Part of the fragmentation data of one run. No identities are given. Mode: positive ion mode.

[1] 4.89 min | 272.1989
146.057	6
147.064	3
158.064	6
159.074	17
172.070	16
173.069	5
175.058	5
177.067	4
184.075	34
185.083	9
186.059	14
187.069	11
223.118	8
228.106	5
248.147	7
256.133	7
270.187	25
270.320	5
272.198	100

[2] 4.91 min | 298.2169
130.066	4
132.044	3
147.114	4
156.084	2
158.059	1
159.068	44
160.078	6
168.075	4
170.064	2
172.076	25
173.086	8
175.073	2
176.068	2
177.033	2
182.094	2
183.075	3
184.075	19
185.081	7
186.091	8
188.064	2
196.079	3
198.090	6
199.095	5
200.068	2
202.092	2
206.081	2
210.091	10
211.104	2
214.100	1
242.150	1
254.141	2
257.205	2
281.201	2
296.203	16
298.217	100

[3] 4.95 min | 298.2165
131.072	2
145.060	2
146.057	1
158.056	2
159.068	61
160.073	5
161.068	2
167.069	2
168.091	11
169.085	2
172.075	20
173.084	4
175.061	1
183.062	5
184.077	24
185.084	13
186.090	8
188.082	2
196.076	2
198.091	3
198.215	2
199.095	1
200.104	2
210.095	3
211.105	2
212.108	4
214.120	1
215.127	1
216.100	1
226.128	1
227.125	2
255.980	2
268.156	2
282.185	2
296.200	6
298.217	100

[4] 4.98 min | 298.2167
95.088	1
146.049	1
152.064	1
158.063	1
159.068	27
160.075	7
162.056	1
167.074	3
168.081	7
169.087	1
172.075	34
173.083	2
174.087	2
175.063	2
182.081	1
183.061	1
184.076	33
185.082	21
186.086	9
187.121	1
188.066	2
196.067	1
198.091	6
199.089	1
200.110	3
210.091	5
211.101	4
215.127	1
216.119	1
224.095	1
228.039	1
228.135	2
242.152	2
268.208	1
296.204	4
298.217	100

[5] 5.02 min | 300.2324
92.060	1
158.063	1
159.069	43
160.076	3
162.053	1
168.082	4
170.056	1
172.075	24
173.084	4
174.098	1
175.061	1
176.071	1
184.076	25
185.084	15
186.087	8
187.092	1
188.072	1
198.092	3
199.097	2
200.099	2
212.114	1
214.124	1
239.765	1
298.217	75
300.233	100

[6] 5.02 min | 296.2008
120.046	2
130.062	7
145.052	5
156.088	3
158.063	10
159.068	27
160.075	4
168.082	16
172.075	41
173.085	12
173.909	3
174.094	4
182.095	4
183.069	10
183.859	2
184.077	100
185.085	80
186.092	27
187.100	2
196.076	3
198.093	14
199.095	3
200.089	6
202.110	4
210.093	18
224.100	3
227.125	3
240.155	2
242.159	2
246.103	3
252.271	3
296.202	32

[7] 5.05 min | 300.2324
145.051	1
146.065	1
158.057	1
159.069	41
160.073	3
166.073	1
167.076	1
168.079	2
172.077	20
173.081	4
175.064	1
184.076	22
185.083	13
186.093	4
187.090	1
198.092	3
200.106	1
228.141	1
242.157	1
270.182	1
298.217	60
300.233	100

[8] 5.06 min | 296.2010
105.037	1
145.065	2
159.067	44
160.070	2
163.056	2
168.083	7
172.075	29
173.075	2
174.084	2
182.124	2
183.067	6
184.075	100
185.084	37
186.090	12
187.088	3
196.067	2
198.090	19
199.099	2
210.093	9
211.096	2
211.255	1
212.105	4
224.148	2
226.127	1
228.145	2
229.089	2
244.845	2
268.166	2
296.200	18

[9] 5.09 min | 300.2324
93.072	1
130.066	1
156.075	1
158.057	1
159.069	36
160.074	5
162.054	1
168.081	4
170.059	1
172.075	26
173.083	6
175.065	3
183.067	1
184.076	26
185.083	12
186.089	11
187.092	1
188.091	1
194.935	1
198.092	4
199.094	1
200.106	1
210.089	1
214.091	3
228.106	1
256.123	1
271.180	1
287.273	1
298.217	58
298.350	1
300.233	100

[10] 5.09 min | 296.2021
95.050	3
144.084	4
153.127	3
156.075	4
159.066	56
160.071	6
161.100	4
168.085	14
172.076	44
173.082	8
174.086	4
182.098	6
183.066	3
184.077	100
185.083	92
186.089	18
197.086	4
198.092	20
199.158	4
200.101	2
210.117	4
211.107	3
212.099	5
213.121	3
224.109	3
225.103	3
226.133	3
263.138	4
289.210	5
296.204	17

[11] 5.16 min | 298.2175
120.047	1
130.061	1
145.054	1
158.065	1
159.069	22
160.071	3
162.056	1
168.080	4
169.087	1
172.077	15
173.080	4
174.087	1
182.103	1
184.076	33
185.084	21
186.091	6
187.097	2
198.092	2
199.098	1
200.094	1
212.107	1
214.127	1
228.135	1
240.137	1
294.316	1
296.207	1
298.219	100

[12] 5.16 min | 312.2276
95.086	5
106.026	5
133.057	6
146.059	21
147.059	10
158.063	12
159.070	68
160.073	12
162.058	19
172.077	37
173.077	14
174.056	25
175.063	100
176.068	21
177.028	5
183.069	11
184.077	16
185.087	15
186.073	9
188.071	41
189.071	7
196.080	8
198.090	41
199.096	11
200.097	7
210.095	14
212.106	16
214.110	10
226.119	14
227.100	9
229.109	5
245.110	15
254.157	15
256.141	5
297.202	5
310.218	26

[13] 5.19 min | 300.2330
145.052	1
146.059	1
156.080	1
158.061	1
159.068	32
160.071	4
168.081	3
169.086	1
172.076	21
173.082	4
174.084	1
175.062	1
183.067	1
184.075	27
185.083	16
186.089	5
187.091	1
198.091	3
199.092	1
200.103	1
214.126	1
228.142	1
242.149	1
298.216	54
300.232	100

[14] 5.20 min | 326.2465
87.019	2
89.040	2
128.055	2
144.038	3
157.088	2
158.060	2
159.068	21
160.074	4
161.076	2
168.081	3
170.057	4
172.077	38
173.080	13
174.052	3
175.059	2
177.076	2
180.040	2
183.071	5
184.075	17
185.082	12
186.091	3
188.064	3
190.034	5
191.035	3
198.089	39
199.095	9
200.101	7
202.083	4
210.096	4
211.104	3
212.108	4
224.109	2
229.137	2
310.205	2
324.232	54
326.245	100

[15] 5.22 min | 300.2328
130.066	1
146.063	1
158.061	1
159.068	26
160.073	3
168.081	3
172.076	23
173.082	5
175.066	1
184.076	17
185.083	10
186.088	5
187.093	1
198.090	2
199.095	1
200.111	1
214.123	1
298.218	43
300.233	100

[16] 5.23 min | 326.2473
94.065	3
146.055	6
156.083	3
158.067	2
159.068	27
160.075	6
168.075	3
172.076	55
173.081	14
175.060	2
176.063	2
180.074	2
183.069	6
184.076	16
185.087	14
186.090	6
188.073	5
190.033	7
196.081	3
197.087	2
198.093	19
199.098	6
200.105	2
202.113	2
210.089	3
212.112	2
214.121	2
224.112	2
225.112	5
254.148	2
256.167	2
284.212	2
294.261	2
296.199	2
324.230	54
326.246	100

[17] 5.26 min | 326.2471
95.086	2
128.054	3
144.046	4
145.050	4
146.057	2
159.068	19
160.074	9
161.069	2
162.053	3
171.989	2
172.072	40
173.081	6
177.033	2
183.070	4
184.074	27
185.078	6
186.093	9
188.082	2
190.032	10
195.104	3
197.088	2
198.090	20
199.091	4
200.104	6
202.076	2
205.085	2
210.154	2
214.126	3
238.135	2
248.098	3
256.164	5
277.781	2
310.226	3
311.229	3
324.232	48
326.248	100

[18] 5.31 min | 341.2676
93.072	15
132.044	11
144.038	12
147.827	12
153.128	9
158.062	19
159.070	100
160.072	20
162.053	19
172.077	81
173.083	22
174.052	27
175.068	21
182.098	11
183.072	14
184.075	50
185.090	9
186.066	14
187.060	11
196.075	11
198.090	13
212.112	16
214.094	22
225.113	13
227.126	9
228.135	21
238.130	15
240.220	12
242.120	10
244.131	18
254.159	11
280.175	10
293.213	10
322.206	11
324.225	31
325.230	15

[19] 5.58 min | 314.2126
64.944	11
146.057	8
147.068	7
163.056	5
172.076	16
173.085	6
174.057	15
174.819	5
175.063	52
179.049	8
185.087	9
186.056	17
187.095	9
188.071	29
189.080	21
198.089	14
201.079	7
202.087	7
206.081	7
212.072	7
216.110	6
227.087	5
258.188	5
296.197	4
296.343	8
297.166	5
298.221	6
312.193	10
314.216	100

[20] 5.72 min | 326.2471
70.995	10
99.031	9
100.021	15
120.047	7
130.066	9
137.004	7
159.072	24
160.075	10
168.083	13
172.081	31
173.078	36
174.036	7
180.048	11
184.075	30
185.088	9
186.091	19
186.216	7
190.035	35
222.015	11
224.014	7
242.150	7
281.052	16
289.210	8
309.129	8
326.248	100

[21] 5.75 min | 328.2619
159.067	22
160.066	6
168.084	6
172.076	24
173.011	4
173.078	11
176.059	6
184.075	23
185.085	13
186.093	12
190.039	4
191.030	4
198.098	6
213.112	4
215.121	5
217.113	4
228.116	5
235.746	4
237.128	5
245.093	5
263.076	6
270.174	6
325.271	5
326.244	70
328.263	100

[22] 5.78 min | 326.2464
101.026	12
128.061	10
129.058	7
135.020	10
146.026	16
159.070	58
160.075	15
161.133	6
164.018	8
168.075	7
172.053	17
173.087	8
174.086	8
178.032	7
180.048	16
184.075	44
185.085	23
186.089	13
190.036	16
191.039	6
198.098	6
213.112	8
214.128	6
224.014	6
228.155	8
247.245	8
268.291	7
282.239	6
326.250	100

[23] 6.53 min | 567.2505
81.077	7
95.081	8
107.081	9
125.092	6
135.123	8
140.110	6
149.146	6
153.167	7
156.147	8
163.149	9
166.097	10
167.144	8
195.176	15
200.067	6
205.194	7
209.185	9
244.096	6
247.250	13
248.258	7
265.253	15
266.060	6
266.255	8
270.184	6
284.167	9
284.292	24
286.176	25
287.175	10
288.202	10
294.062	100
295.062	25
295.202	6
312.072	6
314.203	6
326.260	8
327.204	9
529.514	8

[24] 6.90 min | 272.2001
92.048	19
132.080	14
159.068	66
160.082	17
168.083	17
172.065	23
175.058	26
184.078	54
185.080	60
186.087	43
188.072	30
198.089	16
199.095	20
226.089	21
270.186	100

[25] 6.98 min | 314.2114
68.015	27
103.055	25
128.068	36
132.044	25
146.027	31
147.061	28
156.076	33
159.954	25
161.085	35
172.083	26
173.079	29
174.057	62
175.062	100
177.094	22
186.046	39
187.056	24
188.076	56
189.082	69
198.095	32
199.060	20
200.083	66
212.067	32
213.122	23
224.111	33
228.107	26
230.811	27
239.125	22
260.064	63
272.096	34
273.211	35
284.171	26
300.086	29
300.219	25
310.230	24
312.200	36
312.353	62

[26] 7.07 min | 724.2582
223.047	2
236.941	2
241.197	4
246.134	2
279.111	2
317.024	3
333.029	3
359.042	4
362.054	2
367.073	2
369.067	2
381.062	2
397.102	2
399.072	4
403.112	2
415.104	5
435.110	2
479.037	2
493.147	2
549.214	2
611.130	3
627.185	3
628.159	2
629.164	3
630.159	2
653.132	2
667.200	10
668.204	6
669.201	7
670.216	3
683.233	100
684.235	29
685.235	36
686.225	8
701.247	2
722.355	2

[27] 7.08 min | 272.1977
123.012	10
145.042	9
158.060	14
159.067	100
168.083	18
169.076	23
172.075	67
175.066	15
182.098	13
184.075	37
185.086	46
186.091	26
199.098	9
200.077	10
202.101	10
242.120	16
244.098	14
245.105	12
270.191	63

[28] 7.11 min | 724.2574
83.052	3
226.955	3
241.195	3
260.158	3
271.212	3
279.115	3
292.990	3
302.974	3
304.985	3
333.025	4
333.216	3
335.020	5
351.065	4
359.052	8
361.042	3
367.072	3
399.076	11
403.117	4
415.108	5
416.110	4
417.096	6
433.117	4
549.202	5
580.529	4
611.132	3
612.136	4
627.162	4
628.180	3
667.202	16
668.207	7
669.198	8
670.212	3
683.234	100
684.232	36
685.231	61
686.228	11

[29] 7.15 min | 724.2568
147.114	2
158.972	2
214.081	2
223.054	2
228.954	2
229.147	2
260.169	4
286.180	3
287.186	2
330.244	2
333.023	5
337.138	2
349.074	3
359.048	7
361.037	5
377.057	3
381.066	3
399.076	4
401.071	4
413.268	3
415.113	6
418.115	2
477.054	2
493.156	6
512.017	2
549.225	2
605.288	3
627.167	5
628.167	2
667.207	7
668.207	5
669.196	7
683.230	100
684.237	25
685.231	40
686.233	10

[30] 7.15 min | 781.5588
146.975	1
171.007	1
189.024	2
239.065	1
279.159	3
287.705	1
288.194	1
301.145	12
302.133	2
391.280	74
391.984	1
392.285	20
393.291	8
394.294	1
411.337	2
413.266	100
413.985	1
414.267	18
415.280	1
455.297	1
491.360	1
502.128	1
778.585	1

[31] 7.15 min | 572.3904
102.092	10
119.050	20
159.068	9
172.065	8
197.982	9
202.122	35
203.119	9
221.131	12
231.168	11
238.130	8
248.129	29
258.147	14
260.168	14
265.958	8
266.140	34
267.144	9
274.138	9
276.179	8
286.183	42
288.196	21
289.188	13
305.175	9
312.291	8
314.209	8
317.168	10
331.230	9
369.365	27
400.242	13
401.257	8
460.264	50
461.275	10
512.372	45
513.383	14
514.342	9
570.513	13
572.397	100

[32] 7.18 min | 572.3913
130.066	3
133.100	3
142.147	4
160.066	3
162.056	5
170.064	3
175.109	8
179.049	4
185.107	3
186.050	3
199.095	4
201.085	4
202.117	9
203.118	4
220.128	13
230.116	6
248.125	27
260.163	6
266.135	31
267.138	4
284.165	4
286.182	19
312.303	4
317.164	5
356.243	5
368.363	7
369.263	3
369.349	5
400.239	20
401.248	6
404.195	3
460.267	30
461.283	4
499.317	3
512.372	13
572.390	100

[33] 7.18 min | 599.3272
151.075	1
157.096	1
175.062	2
184.108	2
198.089	2
213.196	2
219.175	1
259.151	4
260.166	40
261.168	6
262.187	1
266.144	1
268.176	2
276.157	3
284.169	1
286.182	4
299.235	1
310.217	1
312.184	1
314.209	2
316.214	2
355.065	1
355.269	1
368.290	1
413.254	1
414.486	2
437.240	1
481.238	1
491.260	1
497.268	1
540.750	1
561.474	1
584.450	1
595.473	1
596.526	1
599.325	100

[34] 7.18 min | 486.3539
123.111	5
262.109	10
286.204	4
296.199	7
302.208	4
304.206	4
321.122	6
362.211	8
373.197	3
374.226	63
375.236	8
398.296	5
483.371	6
484.381	6
486.352	100

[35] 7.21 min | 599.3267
146.064	1
160.074	1
172.048	1
204.993	1
226.127	1
226.962	1
231.168	1
235.046	1
258.145	2
259.151	1
260.162	24
261.169	3
268.176	1
270.184	1
286.185	2
288.191	2
300.084	1
311.126	1
311.273	1
314.213	1
315.204	1
395.167	1
428.197	1
431.660	1
506.263	1
508.255	1
543.243	1
547.694	1
584.527	1
585.236	1
585.360	1
585.653	1
588.804	1
596.381	1
597.368	1
599.325	100

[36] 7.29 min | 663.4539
251.037	4
260.167	5
327.075	12
328.072	7
347.169	6
363.153	4
383.139	41
384.153	5
385.138	4
413.357	5
439.201	63
440.203	11
441.202	4
495.264	100
495.579	6
496.067	3
496.265	26
497.281	8
508.359	4
550.397	7
550.986	3
551.325	55
552.330	21
553.322	4
607.381	37
608.387	7
609.412	5
654.544	4
661.476	6
663.458	4

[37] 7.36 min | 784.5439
122.028	4
122.099	100
123.097	25
124.090	37
300.217	5
383.157	7
439.201	7
551.347	7
552.328	5
607.385	12
608.372	7
663.446	6
664.453	6

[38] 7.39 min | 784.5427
118.086	4
120.068	6
122.098	100
123.097	27
124.089	4
256.175	6
315.121	6
389.204	4
439.190	5
440.192	8
460.153	5
495.289	5
496.285	6
551.337	4
552.316	6
553.335	5
607.384	8
608.387	4
663.460	13

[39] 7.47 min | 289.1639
159.068	24
175.061	100
177.058	25
186.059	18
187.068	35
242.139	32
286.172	57
287.184	50

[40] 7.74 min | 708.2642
223.043	3
279.115	3
299.022	9
315.051	4
317.036	8
318.035	3
319.033	2
333.056	9
343.044	3
383.081	8
385.081	4
399.081	7
402.087	2
415.102	5
417.119	3
433.111	9
435.109	3
461.064	3
465.048	3
552.340	2
595.136	5
611.157	4
635.163	3
651.197	17
652.198	4
653.201	7
667.232	100
667.740	6
668.235	40
669.230	48
670.227	14
671.208	4
685.243	6
686.246	3
687.249	4
708.254	3

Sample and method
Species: Pseudomonas aeruginosa
MS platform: microTOF LC
Strain: PA14
Genotype: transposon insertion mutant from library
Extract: ethyl acetate/methanol
Title: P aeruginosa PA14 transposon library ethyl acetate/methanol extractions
